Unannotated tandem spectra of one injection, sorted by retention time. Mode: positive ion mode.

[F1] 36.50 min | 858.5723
183.9436	100
502.1151	13
503.2043	39
504.5132	13
673.6595	42
686.1121	12
742.5963	14
770.2639	13
771.5558	51
798.6304	17
799.6251	29
830.4495	17
840.6919	44
841.4557	48

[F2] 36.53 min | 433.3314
140.9990	5
208.8776	6
210.8311	9
275.0236	4
289.1143	5
293.0762	7
307.1136	4
318.8898	13
320.8980	100
321.8329	7
322.8870	76
323.9536	3
415.3507	5

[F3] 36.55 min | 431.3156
98.9843	100
208.9531	33
210.9500	16
320.9187	5

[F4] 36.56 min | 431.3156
208.9016	12
210.9260	4
318.8780	46
320.8820	100
413.2467	3

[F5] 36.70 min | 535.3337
367.1458	11
423.2085	100
479.2703	24

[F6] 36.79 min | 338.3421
128.1172	3
137.1615	3
184.1571	4
198.2096	3
212.2408	4
240.2408	5
254.3122	6
296.3484	4
303.3134	56
320.2703	5
321.3178	100

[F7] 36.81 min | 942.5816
508.4541	23
585.0558	43
617.4725	23
661.3628	24
791.5709	36
797.4213	30
824.6040	28
839.8699	38
857.6079	100
881.3413	43
904.5745	25
906.3549	33
924.4131	73
925.7008	64

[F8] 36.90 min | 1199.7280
673.5933	42
722.7456	32
851.7079	23
971.5588	26
1059.4247	39
1076.7424	28
1102.0029	21
1109.7283	21
1113.5774	21
1141.8965	23
1142.8954	38
1165.0754	20
1181.8248	100
1185.4469	27

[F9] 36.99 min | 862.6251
207.9908	15
325.1260	15
520.6045	34
677.6630	69
764.7776	33
775.6561	84
776.4403	20
777.8636	33
803.6400	17
808.6537	14
820.6146	17
826.6367	19
844.5742	100
845.5793	20

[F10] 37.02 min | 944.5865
542.1632	25
588.2805	77
824.6257	100
825.5793	13
838.1760	10
857.6439	12
881.5684	9
885.6088	7
886.5619	10
904.6510	10
908.6381	7
926.5928	48
927.7117	15
935.7153	8

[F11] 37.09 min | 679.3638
99.9967	5
120.9003	4
133.0869	5
170.8986	5
184.0729	100
185.0764	25
186.0774	11
240.0869	5
260.8769	5
277.2151	4
288.9262	5
339.1952	4
508.8722	5
572.7896	4

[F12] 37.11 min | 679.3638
184.1024	46
185.0191	17
574.8466	10
581.5001	11
592.8145	21
614.3911	15
626.3398	11
631.8857	15
633.4552	14
635.5215	11
647.8037	11
660.5932	34
661.4471	100
662.4299	56

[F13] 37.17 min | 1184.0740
603.0369	30
703.0408	88
783.9807	40
818.8627	21
821.7614	25
849.7356	22
865.4801	35
987.6880	39
1040.6410	24
1099.6307	32
1122.5217	54
1141.0758	46
1165.5093	33
1166.8102	100

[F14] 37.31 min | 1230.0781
547.1188	31
574.8647	49
647.1381	38
675.1047	100
675.7708	32
781.9453	28
1084.3883	31
1113.0037	26
1136.7489	23
1145.0381	17
1145.6754	17
1173.1421	30
1186.3074	33
1196.5708	21

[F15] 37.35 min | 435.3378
127.0380	5
141.0571	6
210.8967	9
276.1587	5
277.1581	7
290.2333	5
294.2112	5
295.2416	7
320.8788	32
321.9836	5
322.8643	100
323.9439	6
324.8711	28
417.2640	8

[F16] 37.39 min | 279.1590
139.0697	4
149.0640	12
167.0997	10
169.1718	8
205.1377	100
207.2529	6
219.1888	6
221.2005	4
223.1007	8
233.2956	5
235.2521	6
237.1837	7
251.1992	5
261.2288	59

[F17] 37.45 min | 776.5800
184.0836	100
185.0664	3
512.4150	4
569.1694	4
591.3298	8
717.5822	3
718.4919	4
723.4363	3
732.6780	3
756.1456	3
758.6016	51
759.6531	5

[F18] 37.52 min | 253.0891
123.1427	6
155.0614	7
169.0857	9
175.0343	16
177.0497	27
192.9792	63
193.9192	6
195.0334	63
197.1208	19
207.2038	8
211.0530	100
225.1936	7
235.2014	93
236.2341	11

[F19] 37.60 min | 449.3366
211.1394	8
243.0150	9
310.2423	11
364.1919	13
364.9796	29
367.2301	11
369.1027	9
389.1470	30
391.3699	9
393.0757	66
427.3418	11
431.2960	100
432.4557	21
440.6812	16

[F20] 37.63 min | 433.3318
85.1025	24
127.0342	76
141.0722	74
149.0757	5
166.9607	4
275.1006	100
289.0424	86
293.0980	56
307.1164	35
320.8783	23
322.8813	15

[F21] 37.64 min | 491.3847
217.0717	20
264.2076	22
270.2105	44
375.3191	20
403.1019	19
431.0488	88
433.1143	29
435.1724	48
448.2573	27
455.3671	58
456.2311	25
473.2348	100
474.3180	23
476.0866	55

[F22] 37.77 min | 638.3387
283.2635	4
311.2923	5
337.0231	6
393.0862	11
394.0880	8
470.1222	3
525.1788	11
526.1830	37
581.2403	14
582.2455	100

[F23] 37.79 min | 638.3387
581.2507	21
582.3370	100
620.1949	5

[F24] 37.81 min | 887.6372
455.3260	100
577.2349	20
589.3782	19
783.6689	27
801.3719	100
802.4236	44
813.6702	27
827.3737	40
829.8972	31
831.5463	48
834.3988	19
860.3297	52
869.3997	90
870.1539	48

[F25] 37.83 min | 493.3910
385.0181	9
405.4211	19
408.0975	19
410.9297	9
433.0606	48
433.8185	9
435.2157	18
449.9035	9
451.1576	15
457.5261	16
475.3566	71
476.1794	11
484.4536	11
493.3854	100

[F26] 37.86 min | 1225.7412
554.2817	57
683.5248	36
827.7013	41
1002.3149	56
1138.7190	83
1141.7511	100
1151.6400	85
1152.4755	54
1183.7163	37
1207.0065	49
1207.9022	50
1208.8552	85
1211.4364	55
1223.7395	43

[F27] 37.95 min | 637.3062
147.1168	3
337.0231	14
393.0857	25
469.1179	8
525.1793	49
581.2416	100
637.3038	12

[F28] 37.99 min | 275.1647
138.9655	100
207.0440	92
216.1011	76
230.0852	83
233.2814	91
242.1721	91
265.2453	63

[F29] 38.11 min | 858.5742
184.0860	92
501.1786	31
521.2810	23
576.5294	33
597.6395	25
673.7765	44
718.3113	23
771.6519	51
784.8740	28
798.7317	33
802.6261	28
813.9777	23
840.6002	56
841.5439	100

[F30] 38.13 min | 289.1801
89.0480	9
95.1018	11
97.1122	13
156.9380	11
161.1992	9
191.1709	12
225.0528	15
228.1205	10
229.2213	11
230.1936	17
243.2219	32
247.1010	14
253.1975	62
271.2224	100

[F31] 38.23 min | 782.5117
146.9817	5
184.0731	20
219.1742	100
260.1644	42
303.1702	17
346.1757	15

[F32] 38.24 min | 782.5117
219.1021	5
260.1471	36
303.1079	6
346.1267	35
564.3016	100
641.5643	4
722.8445	3
723.5023	25

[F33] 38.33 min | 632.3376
163.0399	31
218.1446	15
276.1820	19
307.3585	13
395.0770	18
509.4203	29
527.2371	19
545.5008	26
562.3149	17
574.1141	22
575.1227	19
576.2820	71
614.5135	100
622.8238	19

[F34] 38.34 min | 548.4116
142.0262	3
155.0103	8
376.3933	100
394.4039	67
474.3701	18
530.3963	47
548.4064	66

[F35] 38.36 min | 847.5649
104.0556	7
163.1100	7
184.0727	40
205.1585	18
219.1739	100
270.8128	7
298.9843	20
303.2461	7
340.2957	9
483.2920	7
489.1070	8
512.7454	8
703.4161	17
749.5499	12

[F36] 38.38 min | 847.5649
219.1043	8
298.8866	19
508.4355	14
509.3803	9
517.3021	18
552.3531	66
593.1996	9
609.3519	9
623.5843	12
662.7910	10
703.3857	14
770.6343	100
788.5354	13
829.5753	17

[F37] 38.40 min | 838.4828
165.9281	5
184.0733	38
207.9974	14
264.2823	5
270.9344	4
355.7198	4
394.2863	5
450.2927	4
602.3090	6
828.1090	5
838.4754	100

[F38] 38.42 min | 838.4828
398.1631	12
476.4181	8
482.1458	7
602.4266	75
618.3940	10
620.3585	72
653.5930	21
753.1677	7
778.6360	9
779.6543	24
780.5543	6
782.3882	100
820.8125	15
829.5309	7

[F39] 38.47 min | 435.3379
141.1023	11
142.1215	9
210.9090	8
275.2795	6
276.1650	20
277.1529	13
289.2180	7
290.1704	15
291.0985	24
320.9297	33
322.9308	100
323.9438	9
324.8941	40
417.4049	9

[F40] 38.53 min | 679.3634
309.3812	20
423.3464	15
479.8401	15
491.4600	17
561.4997	15
605.1452	12
608.1960	14
609.3981	25
619.5462	25
628.3748	15
636.2668	25
661.4670	100
662.4714	89
670.8434	26

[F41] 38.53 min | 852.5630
184.0728	100
219.1741	21
384.1509	24
416.1790	32
546.2557	15
574.3259	19
602.3202	23
634.3435	90
738.3704	20
752.4222	15
764.4183	24
792.4910	53
795.4437	20
796.4483	51

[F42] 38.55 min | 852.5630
286.9578	15
384.2170	16
416.1475	10
602.4323	34
634.3901	100
738.3707	10
740.4541	9
764.5282	45
792.5459	95
793.7455	43
794.6196	10
795.5532	25
796.4962	97
834.6019	25

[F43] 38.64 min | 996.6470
492.6610	10
510.6132	16
834.6292	23
854.8123	14
911.6176	14
922.6184	10
936.7085	15
937.9177	13
938.6403	11
952.1614	10
960.6332	9
970.1508	16
977.9767	17
978.8230	100

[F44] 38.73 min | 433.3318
85.1000	17
127.0643	45
141.0659	60
148.9927	6
275.0758	93
289.0979	100
293.1197	18
307.1433	15
320.8932	9
322.9135	7

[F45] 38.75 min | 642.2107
237.1690	20
353.3342	20
371.1398	21
397.1707	25
402.2376	52
442.3712	21
520.9059	21
582.4144	37
583.5003	29
584.2523	22
593.1624	31
596.9746	25
600.0694	31
624.2138	100

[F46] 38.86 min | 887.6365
286.9734	21
455.3054	100
551.4344	21
602.3307	15
708.9761	34
725.5570	28
802.6288	16
827.4424	38
828.6541	20
831.4175	42
843.6846	21
855.7197	19
869.3242	28
870.3341	25

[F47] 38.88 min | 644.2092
361.3697	21
362.3510	19
479.1944	18
526.2593	22
557.7893	29
600.1081	32
609.4439	22
613.3815	24
615.4917	27
616.3474	20
625.6900	51
626.5665	100
627.5082	20
635.5421	57

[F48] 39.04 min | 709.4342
184.0352	23
309.2457	30
482.3315	11
483.3952	14
585.4167	16
611.4557	24
624.1130	10
649.3823	9
650.4519	100
651.4331	15
664.9521	10
690.9230	10
691.6682	37
692.5033	49

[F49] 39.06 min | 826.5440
184.1461	35
490.5236	26
508.4357	18
606.5365	57
641.5532	25
646.5439	17
739.7019	18
741.4550	17
750.4517	12
767.5710	53
768.5648	26
790.7667	12
808.5608	100
809.5245	15

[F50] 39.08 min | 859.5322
184.0730	100
185.0768	10
283.0184	98
284.0219	35
285.0220	16
287.2363	5
313.2730	9
343.2603	4
409.8282	4
539.3931	4
577.5120	19
599.5004	7
670.5927	4
751.6508	4

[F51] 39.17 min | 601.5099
203.1880	6
204.0417	3
269.2624	7
270.1943	11
271.2417	6
313.2399	53
314.2464	100
315.2498	52
368.3405	3
565.5496	3
583.4310	11

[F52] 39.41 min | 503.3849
247.2003	21
253.0930	10
281.0524	9
349.1122	8
377.2086	41
391.1046	8
415.1966	22
418.2260	8
445.4063	13
446.8070	12
459.4335	9
485.3355	72
486.4505	100
495.0032	12

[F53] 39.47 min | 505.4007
261.1624	8
391.4625	7
417.4111	10
421.1784	7
431.4593	13
447.1171	26
459.3317	7
461.1353	9
463.3168	10
469.3631	15
487.4774	100
488.3783	31
489.1925	7
496.7781	32

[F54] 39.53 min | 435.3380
127.1102	7
128.1587	8
141.1500	9
142.1135	6
210.8463	9
276.1066	19
277.1964	16
290.1231	13
291.1182	15
320.8835	35
322.8792	100
323.8820	8
324.9445	36
417.3232	12

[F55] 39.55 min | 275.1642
95.0861	35
105.0698	44
109.1009	49
135.1171	45
197.1158	100
211.2705	34
251.9262	47

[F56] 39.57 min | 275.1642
107.0320	11
123.1428	6
139.0982	6
162.8988	11
203.2053	3
215.0256	8
216.9753	21
229.1199	18
232.9539	17
234.0174	4
257.1923	100

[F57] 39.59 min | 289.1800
106.0476	16
149.1073	14
207.0090	13
209.1972	13
225.0144	56
227.2163	13
228.1838	14
231.2456	16
245.2756	13
247.1246	28
253.1426	60
271.1466	100
272.0563	16
279.8551	34

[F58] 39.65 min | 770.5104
184.0731	16
334.1760	9
552.3430	24
770.5100	100

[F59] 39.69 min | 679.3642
125.0156	4
133.0862	9
184.0730	46
185.0759	7
186.0784	6
245.2257	6
263.2366	6
307.2630	27
309.2786	100
310.2822	17
415.1792	4
537.1315	28
609.5457	4
621.3466	92

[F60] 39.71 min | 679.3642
307.2357	65
309.2382	100
310.3470	21
325.0913	10
369.1997	7
423.2537	13
491.2474	9
517.4192	12
533.3805	8
562.6609	10
594.7224	8
623.5193	6
652.0569	7
661.5632	14

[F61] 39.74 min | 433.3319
99.0799	10
127.0792	36
141.0898	47
149.0124	12
275.1159	100
289.1347	100
293.2567	10
307.1819	12
318.9992	3
320.9892	21
322.9078	16

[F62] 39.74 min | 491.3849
273.1476	8
283.2334	8
291.1966	7
311.3277	10
315.1937	13
321.3456	8
367.1019	8
403.0562	20
406.9644	9
409.4066	12
431.4648	21
433.3033	15
473.5102	100
474.4310	21

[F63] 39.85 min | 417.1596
159.0147	5
164.9554	3
187.1486	3
215.0428	14
222.9849	16
228.9259	17
271.2298	5
279.0799	61
305.0027	34
335.1445	28
361.0496	100
399.2538	6
400.1870	3

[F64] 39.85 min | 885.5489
184.0730	100
185.0770	7
283.0176	12
285.0219	12
296.6978	4
313.2747	6
339.2898	11
343.2632	6
369.2792	12
569.4858	4
625.5198	32
657.4458	4
673.3002	4
710.3506	4

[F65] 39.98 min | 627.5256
185.0494	4
213.2429	4
270.3376	8
287.2303	4
339.3109	61
340.2934	100
341.2873	95
343.3530	7
377.3124	4
543.3540	7
565.3628	6
567.3354	4
609.5478	6
610.5814	4

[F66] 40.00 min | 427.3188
111.0170	4
128.9566	12
269.1252	100
287.1745	22
409.2081	7
410.2086	4

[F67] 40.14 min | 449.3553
85.0854	15
99.1192	10
141.1595	49
142.1618	40
289.0814	17
290.1729	36
291.2188	32
307.2696	31
308.2083	92
309.1648	100
329.2734	20
393.0660	36
431.3032	37
432.4203	21

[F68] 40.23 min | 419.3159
127.1557	31
148.9421	14
261.1985	7
275.0764	100
289.0741	10
293.1875	25
331.2130	5
345.2322	7
359.1132	13
363.2268	15
369.3533	10
401.2567	46
402.3065	8
419.3202	94

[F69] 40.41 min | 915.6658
469.3879	100
470.4187	8
546.2847	6
655.6737	16
666.6815	10
753.4370	6
815.5262	8
818.6733	8
830.7378	6
855.7922	7
880.7726	14
889.7039	6
897.0701	10
897.7229	20

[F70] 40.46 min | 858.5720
184.0654	11
264.2288	8
265.0274	7
283.0025	100
284.0775	22
527.4658	11
575.4580	19
576.5610	39
577.2311	8
598.5090	55
658.2079	9
772.1462	8
799.4355	21
840.6437	28

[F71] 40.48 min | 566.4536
426.0345	21
428.1197	32
481.1111	20
505.7473	12
506.7876	13
507.8678	32
509.2097	40
510.3427	54
522.4705	14
531.4373	16
534.3834	15
548.2964	100
549.3465	56
558.0586	12

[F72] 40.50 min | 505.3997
160.9993	17
235.1316	26
312.1169	60
343.1028	46
407.4051	20
411.2840	20
419.9413	34
445.2978	59
457.4673	28
470.5757	15
487.2902	57
488.5579	100
496.9442	19
498.0046	55

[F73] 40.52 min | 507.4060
391.1243	8
403.2934	11
409.3813	11
413.3894	10
447.1512	10
449.3534	20
450.0443	16
451.2622	47
465.2455	10
471.4872	25
488.7578	10
489.4881	100
490.4966	18
498.8220	14

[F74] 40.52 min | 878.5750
96.1339	5
124.8581	4
166.1929	4
184.0730	100
241.9589	4
281.3437	5
286.9904	33
354.0533	3
356.0761	3
395.2757	4
438.0914	4
494.3055	4
688.2748	4
742.5668	4

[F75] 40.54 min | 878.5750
266.8269	18
286.9562	29
509.4409	23
534.9172	20
538.1895	26
618.3606	19
666.5896	23
698.5563	40
751.2375	23
791.5530	18
818.6830	30
819.7157	100
860.7898	47
869.0698	56

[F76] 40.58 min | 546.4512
270.2780	3
346.2885	4
403.3068	5
405.9229	4
423.2631	5
447.3127	15
461.2571	3
486.4329	4
511.4860	4
528.3126	16
529.3472	100

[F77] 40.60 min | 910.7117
283.0483	12
283.9619	6
285.0482	8
369.3293	11
629.9907	7
648.5667	8
649.6044	41
650.6437	24
651.5980	100
666.2922	9
669.3442	10
827.4008	8
893.5482	29
894.6677	6

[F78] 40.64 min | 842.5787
184.0711	5
416.1595	4
449.3185	8
450.3134	9
463.2240	9
487.2767	6
560.7123	4
636.4114	6
755.4875	4
783.5876	4
807.1665	4
824.8463	20
836.8754	5
842.5837	100

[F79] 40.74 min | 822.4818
107.0146	3
120.9648	5
125.0001	6
146.9816	3
184.0729	100
219.1738	10
339.2871	5
386.1435	8
425.0354	3
468.4520	3
578.7900	3
639.4885	6
731.8502	3
822.4808	19

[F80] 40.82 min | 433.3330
149.0127	6
208.8757	6
275.1908	4
318.9782	12
320.0629	10
320.9076	100
321.9032	4
323.0524	53
374.1524	4
377.3099	7

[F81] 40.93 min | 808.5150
241.1208	8
242.1298	5
370.1976	40
371.1791	48
372.1890	23
588.4069	20
589.4184	85
590.4141	100

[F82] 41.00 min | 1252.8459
584.1806	50
607.9279	33
715.7623	100
806.3790	36
905.8503	74
930.6226	85
969.3182	68
1034.6497	56
1090.8900	68
1112.5768	28
1209.0704	82
1213.4086	45
1217.4742	74
1236.8950	96

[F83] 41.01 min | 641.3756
194.9695	100
328.1146	7
350.3496	7
435.2126	7
456.6650	9
469.3486	9
488.6889	27
517.5595	22
524.1522	8
529.2352	7
583.5982	12
584.3612	8
623.4031	22
624.5469	14

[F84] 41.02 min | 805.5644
241.1213	9
370.1574	52
588.3657	100
589.0594	4

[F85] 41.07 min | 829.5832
394.1201	11
410.1667	11
501.2653	11
509.2725	8
609.8665	11
612.2786	100
628.3992	65
726.2292	13
731.5493	10
770.7653	8
773.6733	14
786.6234	17
798.8514	8
823.0476	10

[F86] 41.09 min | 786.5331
184.0027	66
187.1148	23
503.1350	46
568.0737	53
610.2986	73
611.3588	21
628.3739	20
668.6942	54
686.7004	36
727.6984	31
754.2551	43
756.9558	100
759.2280	39
770.7407	20

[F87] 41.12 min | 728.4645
184.2202	72
282.3133	32
392.2323	17
436.2442	26
452.2871	48
509.2818	85
600.6755	20
621.4458	54
630.6343	31
669.2794	99
683.4508	100
705.0544	30
710.4285	26
711.4452	23

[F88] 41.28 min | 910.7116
184.1946	9
474.2021	18
608.6215	13
616.5159	12
649.5764	37
650.5659	100
651.4250	11
692.3530	25
693.2661	31
694.3530	15
736.2053	19
851.6997	9
875.5522	9
893.0521	12

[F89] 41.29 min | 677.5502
184.0731	100
185.0767	29
186.0775	13

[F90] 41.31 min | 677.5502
184.0022	100
184.9915	35
186.0107	16
659.6190	18
677.5520	9

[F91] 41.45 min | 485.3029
215.1705	26
219.1569	29
281.0396	32
288.2144	29
296.1829	27
309.1531	32
372.2949	33
425.2079	75
426.5078	53
429.5017	58
440.0569	53
466.2862	100
468.5611	86
470.0966	25

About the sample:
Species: Homo sapiens
Instrument: LTQ Orbitrap Velos
Method: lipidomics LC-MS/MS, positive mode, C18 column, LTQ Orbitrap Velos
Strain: Calu-3
Material: cultured lung cells, lipid extract
Treatment: pandemic H1N1 influenza virus (Cal04)
Extract: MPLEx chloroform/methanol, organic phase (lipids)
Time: 0 h
Project: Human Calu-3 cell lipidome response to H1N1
